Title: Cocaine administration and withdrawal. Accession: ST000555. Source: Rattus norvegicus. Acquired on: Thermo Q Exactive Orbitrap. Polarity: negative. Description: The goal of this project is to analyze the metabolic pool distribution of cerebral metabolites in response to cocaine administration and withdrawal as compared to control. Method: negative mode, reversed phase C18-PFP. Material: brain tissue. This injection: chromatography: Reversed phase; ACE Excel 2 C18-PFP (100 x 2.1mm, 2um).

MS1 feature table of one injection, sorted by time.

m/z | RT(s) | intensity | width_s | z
384.3 | 301 | 5.9e3 | 3 | -
257.2 | 301 | 3.5e4 | 2 | -
239.2 | 301 | 3.0e4 | 2 | -
538.9 | 301 | 2.5e4 | 2 | 1
447.1 | 301 | 2.4e4 | 4 | 1
429.3 | 301 | 2.0e4 | 3 | -
596.9 | 301 | 1.7e4 | 2 | -
920.6 | 301 | 1.0e4 | 1 | -
430.3 | 301 | 9.7e3 | 3 | -
217.2 | 301 | 9.7e3 | 2 | -
467.3 | 301 | 7.5e3 | 3 | -
699.8 | 301 | 6.7e3 | 3 | -
895.5 | 301 | 6.5e3 | 4 | -
805.1 | 301 | 6.2e3 | 4 | -
753.1 | 301 | 6.1e3 | 3 | -
211.1 | 302 | 2.6e4 | 2 | -
447.3 | 302 | 1.9e4 | 3 | -
285.2 | 302 | 1.8e4 | 3 | 1
905.0 | 302 | 1.7e4 | 3 | -
313.3 | 302 | 1.5e4 | 7 | -
868.9 | 302 | 1.3e4 | 6 | -
473.1 | 302 | 1.0e4 | 4 | -
268.2 | 302 | 8.5e3 | 3 | -
722.2 | 302 | 7.2e3 | 3 | -
553.3 | 302 | 6.0e3 | 6 | -
316.2 | 302 | 4.8e4 | 4 | -
341.3 | 302 | 4.7e4 | 2 | 1
235.2 | 302 | 3.3e4 | 3 | 1
194.9 | 302 | 2.5e4 | 2 | -
449.2 | 302 | 2.1e4 | 2 | -
299.1 | 302 | 1.8e4 | 3 | -
451.3 | 302 | 1.3e4 | 2 | -
999.5 | 302 | 1.1e4 | 3 | -
532.8 | 302 | 9.0e3 | 2 | -
888.2 | 302 | 8.7e3 | 3 | -
879.0 | 302 | 6.6e3 | 4 | -
546.4 | 302 | 6.4e3 | 4 | -
670.5 | 302 | 6.4e3 | 4 | -
300.2 | 302 | 6.2e3 | 4 | -
607.5 | 302 | 2.3e4 | 3 | 1
962.3 | 302 | 1.5e4 | 5 | -
914.4 | 302 | 1.2e4 | 4 | -
864.1 | 302 | 1.0e4 | 5 | -
309.2 | 302 | 8.9e3 | 8 | -
509.4 | 302 | 7.0e3 | 2 | -
264.4 | 302 | 6.8e3 | 3 | -
941.3 | 302 | 6.7e3 | 4 | -
866.2 | 302 | 6.7e3 | 5 | -
531.5 | 302 | 6.4e3 | 4 | -
945.6 | 303 | 2.1e4 | 2 | -
967.4 | 303 | 1.7e4 | 2 | -
537.3 | 303 | 1.3e4 | 2 | -
417.2 | 303 | 1.2e4 | 4 | -
938.5 | 303 | 8.5e3 | 4 | -
800.9 | 303 | 8.4e3 | 3 | -
955.3 | 303 | 7.9e3 | 5 | -
416.3 | 303 | 7.1e3 | 4 | -
547.5 | 303 | 5.9e3 | 5 | -
737.5 | 303 | 5.8e3 | 3 | -
353.1 | 303 | 1.5e4 | 3 | -
779.0 | 303 | 1.3e4 | 4 | -
947.5 | 303 | 1.2e4 | 2 | -
459.3 | 303 | 1.1e4 | 4 | -
910.5 | 303 | 1.0e4 | 3 | -
229.1 | 303 | 8.7e3 | 3 | -
460.2 | 303 | 7.8e3 | 4 | -
358.1 | 303 | 7.3e3 | 3 | -
386.4 | 303 | 7.3e3 | 5 | -
291.2 | 304 | 1.6e4 | 8 | -
206.4 | 304 | 1.3e4 | 2 | -
930.5 | 304 | 7.6e3 | 2 | 1
481.4 | 304 | 7.4e3 | 9 | -
505.0 | 304 | 7.1e3 | 7 | -
542.3 | 304 | 6.9e3 | 3 | -
990.1 | 304 | 6.6e3 | 5 | -
327.2 | 304 | 4.6e4 | 3 | 1
267.1 | 304 | 4.0e4 | 2 | -
194.1 | 304 | 3.1e4 | 2 | -
925.1 | 304 | 1.7e4 | 3 | -
524.3 | 304 | 9.1e3 | 3 | -
487.3 | 304 | 7.7e3 | 11 | -
149.0 | 304 | 6.4e3 | 1 | -
958.6 | 304 | 6.0e3 | 2 | -
463.0 | 305 | 3.5e4 | 2 | -
185.1 | 305 | 2.5e4 | 2 | -
939.3 | 305 | 1.9e4 | 8 | -
848.0 | 305 | 1.4e4 | 2 | -
497.3 | 305 | 1.2e4 | 2 | -
413.3 | 305 | 1.2e4 | 3 | -
205.2 | 305 | 8.9e3 | 3 | -
792.3 | 305 | 6.7e3 | 3 | -
905.4 | 305 | 6.5e3 | 6 | -
500.4 | 305 | 6.1e3 | 6 | -
385.3 | 305 | 1.6e4 | 2 | -
890.8 | 305 | 1.4e4 | 3 | -
517.2 | 305 | 1.4e4 | 3 | 1
845.3 | 305 | 1.2e4 | 5 | -
419.1 | 305 | 9.0e3 | 3 | -
806.2 | 305 | 8.1e3 | 4 | 1
472.6 | 305 | 7.9e3 | 2 | -
258.2 | 305 | 7.3e3 | 1 | -
818.1 | 305 | 6.7e3 | 5 | -
882.7 | 305 | 5.9e3 | 4 | -
209.2 | 306 | 2.2e4 | 2 | 1
479.3 | 306 | 1.5e4 | 3 | 1
857.7 | 306 | 8.2e3 | 3 | -
367.3 | 306 | 7.0e3 | 4 | -
406.4 | 306 | 6.9e3 | 6 | -
827.4 | 306 | 6.6e3 | 6 | -
265.2 | 306 | 3.3e4 | 2 | -
868.6 | 306 | 2.5e4 | 4 | -
382.3 | 306 | 1.6e4 | 3 | -
245.2 | 306 | 1.3e4 | 2 | -
832.3 | 306 | 9.1e3 | 3 | -
721.7 | 306 | 9.0e3 | 4 | -
361.4 | 306 | 8.2e3 | 2 | -
457.5 | 306 | 6.8e3 | 3 | -
805.0 | 306 | 6.5e3 | 2 | -
892.5 | 306 | 5.8e3 | 2 | -
847.8 | 306 | 2.7e4 | 3 | -
430.3 | 306 | 1.3e4 | 4 | -
431.3 | 306 | 8.9e3 | 7 | -
945.2 | 306 | 8.7e3 | 4 | -
375.2 | 306 | 8.5e3 | 3 | -
940.3 | 306 | 8.3e3 | 4 | -
775.3 | 306 | 7.4e3 | 4 | -
520.2 | 306 | 7.2e3 | 2 | -
761.4 | 306 | 6.3e3 | 3 | -
964.0 | 306 | 6.0e3 | 5 | -
389.0 | 306 | 5.8e3 | 3 | -
973.5 | 307 | 4.4e4 | 2 | 1
448.4 | 307 | 3.5e4 | 2 | -
301.0 | 307 | 3.4e4 | 2 | 1
336.9 | 307 | 2.2e4 | 3 | 1
900.5 | 307 | 1.6e4 | 3 | 1
609.2 | 307 | 1.0e4 | 2 | 1
421.1 | 307 | 9.2e3 | 6 | -
924.4 | 307 | 8.8e3 | 3 | -
902.5 | 307 | 6.7e3 | 6 | -
426.4 | 307 | 6.2e3 | 4 | -
798.9 | 307 | 6.1e3 | 5 | -
506.4 | 307 | 6.0e3 | 15 | -
996.3 | 307 | 2.1e4 | 2 | 1
294.4 | 307 | 1.7e4 | 4 | -
233.3 | 307 | 1.3e4 | 2 | -
703.3 | 307 | 1.1e4 | 2 | -
701.1 | 307 | 8.4e3 | 5 | -
565.6 | 307 | 8.3e3 | 2 | -
834.7 | 307 | 8.1e3 | 5 | 1
501.5 | 307 | 8.0e3 | 6 | -
965.1 | 307 | 7.3e3 | 2 | -
336.3 | 307 | 7.2e3 | 2 | -
396.4 | 307 | 7.1e3 | 3 | -
464.2 | 307 | 6.9e3 | 2 | -
611.3 | 307 | 6.8e3 | 4 | -
443.5 | 307 | 6.5e3 | 2 | -
329.2 | 308 | 4.6e4 | 2 | -
337.3 | 308 | 2.4e4 | 2 | 1
288.2 | 308 | 1.5e4 | 2 | -
848.8 | 308 | 1.4e4 | 7 | -
393.2 | 308 | 1.2e4 | 5 | -
722.4 | 308 | 9.8e3 | 3 | -
713.1 | 308 | 7.7e3 | 3 | -
476.1 | 308 | 6.9e3 | 3 | -
746.4 | 308 | 6.3e3 | 2 | -
587.6 | 308 | 6.0e3 | 2 | -
544.4 | 308 | 5.9e3 | 3 | -
762.5 | 308 | 4.8e4 | 7 | -
498.4 | 308 | 2.2e4 | 3 | 1
417.3 | 308 | 1.4e4 | 2 | -
612.4 | 308 | 1.3e4 | 3 | -
229.2 | 308 | 1.1e4 | 2 | -
251.2 | 308 | 1.0e4 | 6 | -
928.7 | 308 | 1.0e4 | 2 | -
429.8 | 308 | 1.0e4 | 4 | -
354.2 | 308 | 9.3e3 | 4 | -
758.6 | 308 | 8.0e3 | 3 | -
418.3 | 308 | 7.3e3 | 2 | -
574.3 | 308 | 7.0e3 | 2 | -
404.4 | 308 | 6.3e3 | 3 | -
598.5 | 308 | 6.1e3 | 3 | -
645.6 | 308 | 6.0e3 | 3 | -
867.4 | 308 | 5.9e3 | 4 | -
290.2 | 308 | 3.8e4 | 2 | -
679.2 | 308 | 3.1e4 | 2 | -
740.5 | 308 | 2.6e4 | 2 | -
714.8 | 308 | 1.1e4 | 5 | -
450.4 | 308 | 9.0e3 | 2 | -
953.9 | 308 | 8.5e3 | 2 | -
563.4 | 308 | 6.7e3 | 3 | -
408.4 | 308 | 5.9e3 | 2 | -
304.2 | 309 | 2.3e4 | 2 | -
235.2 | 309 | 2.1e4 | 2 | -
563.2 | 309 | 1.4e4 | 4 | -
862.4 | 309 | 1.3e4 | 2 | -
434.4 | 309 | 6.7e3 | 6 | -
647.9 | 309 | 6.2e3 | 2 | -
808.3 | 309 | 6.0e3 | 10 | -
267.2 | 309 | 4.6e4 | 2 | -
319.3 | 309 | 4.0e4 | 7 | 1
784.4 | 309 | 3.1e4 | 3 | -
475.2 | 309 | 2.5e4 | 2 | -
402.2 | 309 | 2.2e4 | 2 | -
458.5 | 309 | 1.7e4 | 2 | -
964.4 | 309 | 1.3e4 | 3 | -
318.5 | 309 | 1.2e4 | 4 | -
477.3 | 309 | 9.0e3 | 4 | -
580.1 | 309 | 8.1e3 | 4 | -
769.3 | 309 | 6.2e3 | 4 | -
633.5 | 309 | 5.9e3 | 5 | -
993.3 | 309 | 5.8e3 | 3 | -
203.2 | 310 | 2.4e4 | 2 | -
171.1 | 310 | 2.1e4 | 2 | -
449.4 | 310 | 2.0e4 | 3 | -
292.4 | 310 | 1.6e4 | 2 | -
805.3 | 310 | 1.5e4 | 8 | 1
830.2 | 310 | 1.3e4 | 3 | -
903.6 | 310 | 1.3e4 | 4 | -
423.2 | 310 | 1.2e4 | 2 | -
628.0 | 310 | 1.1e4 | 4 | -
644.7 | 310 | 1.1e4 | 2 | -
497.3 | 310 | 9.9e3 | 3 | -
972.6 | 310 | 9.5e3 | 5 | -
736.6 | 310 | 9.2e3 | 6 | -
926.7 | 310 | 9.2e3 | 3 | -
362.3 | 310 | 8.1e3 | 5 | -
378.3 | 310 | 6.4e3 | 7 | -
950.4 | 310 | 4.9e4 | 3 | -
385.3 | 310 | 1.7e4 | 3 | -
472.0 | 310 | 1.6e4 | 2 | -
686.5 | 310 | 1.6e4 | 2 | -
789.0 | 310 | 1.3e4 | 2 | 1
855.3 | 310 | 1.1e4 | 6 | -
941.5 | 310 | 1.1e4 | 2 | -
121.1 | 310 | 1.0e4 | 10 | -
175.1 | 310 | 8.5e3 | 3 | -
512.5 | 310 | 7.7e3 | 2 | -
149.1 | 310 | 7.5e3 | 3 | -
875.9 | 310 | 7.3e3 | 3 | -
623.2 | 310 | 6.5e3 | 2 | -
826.4 | 310 | 6.1e3 | 5 | -
850.8 | 310 | 6.1e3 | 6 | -
999.5 | 310 | 3.9e4 | 2 | -
416.2 | 310 | 1.4e4 | 6 | -
409.3 | 310 | 1.3e4 | 3 | -
414.4 | 310 | 1.1e4 | 3 | -
879.5 | 310 | 8.8e3 | 3 | -
953.3 | 310 | 7.5e3 | 3 | -
675.2 | 310 | 6.1e3 | 5 | -
689.4 | 310 | 5.9e3 | 4 | -
263.2 | 311 | 3.6e4 | 2 | -
957.3 | 311 | 2.4e4 | 2 | -
705.3 | 311 | 1.7e4 | 5 | -
818.2 | 311 | 1.5e4 | 4 | -
433.3 | 311 | 1.4e4 | 3 | -
727.1 | 311 | 1.1e4 | 4 | -
266.3 | 311 | 1.0e4 | 2 | -
931.2 | 311 | 9.5e3 | 6 | -
812.2 | 311 | 9.4e3 | 2 | -
115.1 | 311 | 9.3e3 | 6 | -
377.2 | 311 | 9.1e3 | 6 | -
880.3 | 311 | 8.6e3 | 4 | -
443.3 | 311 | 7.6e3 | 4 | -
163.1 | 311 | 7.6e3 | 2 | -
722.7 | 311 | 7.4e3 | 4 | -
572.0 | 311 | 6.7e3 | 2 | -
354.3 | 311 | 2.0e4 | 5 | -
384.2 | 311 | 1.8e4 | 2 | -
649.4 | 311 | 1.7e4 | 3 | 1
427.3 | 311 | 1.4e4 | 3 | -
320.2 | 311 | 1.4e4 | 2 | -
975.8 | 311 | 1.3e4 | 2 | -
987.6 | 311 | 1.2e4 | 3 | -
814.3 | 311 | 1.0e4 | 4 | -
831.1 | 311 | 9.6e3 | 4 | -
372.2 | 311 | 8.3e3 | 4 | -
973.3 | 311 | 7.4e3 | 2 | -
804.2 | 312 | 2.7e4 | 4 | -
370.3 | 312 | 1.9e4 | 2 | -
870.3 | 312 | 1.8e4 | 2 | 1
787.0 | 312 | 1.2e4 | 8 | -
306.2 | 312 | 1.2e4 | 4 | -
806.9 | 312 | 1.1e4 | 6 | -
418.3 | 312 | 9.8e3 | 6 | -
386.5 | 312 | 9.7e3 | 3 | -
835.7 | 312 | 9.4e3 | 2 | -
750.5 | 312 | 9.2e3 | 4 | -
278.3 | 312 | 6.7e3 | 2 | -
868.5 | 312 | 4.0e4 | 2 | 1
387.1 | 312 | 2.3e4 | 2 | 1
562.8 | 312 | 2.0e4 | 2 | -
415.3 | 312 | 1.9e4 | 2 | -
721.7 | 312 | 1.5e4 | 2 | -
359.4 | 312 | 1.4e4 | 4 | -
738.5 | 312 | 1.4e4 | 7 | -
453.3 | 312 | 1.2e4 | 4 | -
997.0 | 312 | 1.1e4 | 1 | -
490.4 | 312 | 1.0e4 | 3 | -
389.3 | 312 | 8.9e3 | 6 | -
161.1 | 312 | 7.5e3 | 6 | -
692.8 | 312 | 7.1e3 | 2 | -
624.9 | 312 | 6.9e3 | 2 | -
899.6 | 312 | 6.5e3 | 7 | -
91.0 | 312 | 2.3e4 | 6 | -
461.3 | 312 | 2.2e4 | 2 | -
410.4 | 312 | 1.0e4 | 2 | -
830.0 | 312 | 1.0e4 | 2 | -
95.0 | 312 | 1.0e4 | 10 | -
892.4 | 312 | 9.4e3 | 5 | -
195.2 | 312 | 9.0e3 | 2 | -
799.2 | 312 | 7.1e3 | 2 | -
303.3 | 312 | 6.7e3 | 2 | -
803.1 | 312 | 6.4e3 | 5 | -
403.2 | 313 | 3.4e4 | 2 | 1
371.1 | 313 | 1.9e4 | 5 | -
775.8 | 313 | 1.8e4 | 4 | -
565.3 | 313 | 1.8e4 | 2 | -
462.4 | 313 | 1.2e4 | 1 | -
940.9 | 313 | 1.1e4 | 4 | -
396.0 | 313 | 1.1e4 | 1 | -
781.1 | 313 | 1.0e4 | 4 | -
637.0 | 313 | 6.3e3 | 4 | -
529.3 | 313 | 6.0e3 | 2 | -
357.0 | 313 | 4.9e4 | 2 | 1
339.4 | 313 | 4.1e4 | 3 | -
846.8 | 313 | 4.0e4 | 6 | 1
356.0 | 313 | 3.9e4 | 5 | -
816.1 | 313 | 3.5e4 | 3 | 1
928.5 | 313 | 3.1e4 | 3 | -
747.5 | 313 | 1.8e4 | 4 | -
758.7 | 313 | 1.8e4 | 1 | -
861.6 | 313 | 1.7e4 | 6 | -
867.4 | 313 | 1.7e4 | 2 | -
724.8 | 313 | 1.5e4 | 2 | -
452.5 | 313 | 1.3e4 | 3 | -
158.2 | 313 | 1.1e4 | 1 | -
584.5 | 313 | 1.0e4 | 5 | -
87.0 | 313 | 8.9e3 | 4 | -
129.1 | 313 | 6.4e3 | 8 | -
652.6 | 313 | 6.1e3 | 2 | -
435.2 | 314 | 3.5e4 | 2 | -
685.3 | 314 | 2.9e4 | 3 | -
476.3 | 314 | 2.6e4 | 3 | -
662.8 | 314 | 2.6e4 | 4 | -
844.2 | 314 | 2.3e4 | 4 | -
927.6 | 314 | 2.3e4 | 3 | -
739.5 | 314 | 2.2e4 | 5 | -
381.1 | 314 | 2.0e4 | 3 | -
477.1 | 314 | 1.8e4 | 2 | -
340.5 | 314 | 1.7e4 | 4 | -
645.6 | 314 | 1.7e4 | 4 | 1
992.6 | 314 | 1.6e4 | 3 | -
914.3 | 314 | 1.5e4 | 3 | -
823.7 | 314 | 1.5e4 | 2 | -
537.7 | 314 | 1.4e4 | 4 | -
642.3 | 314 | 1.4e4 | 3 | -
413.3 | 314 | 1.4e4 | 2 | -
465.5 | 314 | 1.4e4 | 3 | -
221.2 | 314 | 1.3e4 | 5 | -
392.5 | 314 | 1.3e4 | 3 | -
801.4 | 314 | 1.2e4 | 5 | -
390.4 | 314 | 1.2e4 | 4 | -
530.4 | 314 | 1.2e4 | 3 | -
618.6 | 314 | 1.1e4 | 3 | -
603.1 | 314 | 1.1e4 | 4 | -
812.6 | 314 | 1.0e4 | 3 | -
895.6 | 314 | 9.8e3 | 3 | -
485.2 | 314 | 9.0e3 | 4 | -
440.4 | 314 | 8.4e3 | 4 | -
422.6 | 314 | 6.1e3 | 3 | -
546.7 | 314 | 4.3e4 | 2 | -
473.6 | 314 | 3.2e4 | 2 | -
548.6 | 314 | 2.8e4 | 3 | -
401.4 | 314 | 2.7e4 | 2 | -
559.7 | 314 | 2.6e4 | 3 | 1
409.4 | 314 | 2.6e4 | 3 | -
258.4 | 314 | 2.4e4 | 2 | -
478.3 | 314 | 2.2e4 | 3 | -
326.2 | 314 | 2.1e4 | 2 | -
728.5 | 314 | 2.0e4 | 3 | -
982.3 | 314 | 1.8e4 | 3 | -
322.4 | 314 | 1.5e4 | 4 | -
998.8 | 314 | 1.4e4 | 4 | -
889.1 | 314 | 1.4e4 | 3 | -
491.4 | 314 | 1.1e4 | 3 | -
167.0 | 314 | 1.1e4 | 5 | -
580.6 | 314 | 1.1e4 | 2 | -
877.5 | 314 | 1.1e4 | 2 | -
165.2 | 314 | 1.1e4 | 4 | -
487.3 | 314 | 1.0e4 | 4 | -
145.0 | 314 | 1.0e4 | 5 | -
482.3 | 314 | 1.0e4 | 2 | -
352.4 | 314 | 9.5e3 | 6 | -
407.3 | 314 | 9.2e3 | 2 | -
508.8 | 314 | 8.9e3 | 5 | -
533.3 | 314 | 7.9e3 | 3 | -
424.3 | 314 | 7.3e3 | 8 | -
85.0 | 314 | 6.4e3 | 4 | -
986.4 | 314 | 5.8e3 | 5 | -
425.3 | 314 | 4.5e4 | 2 | -
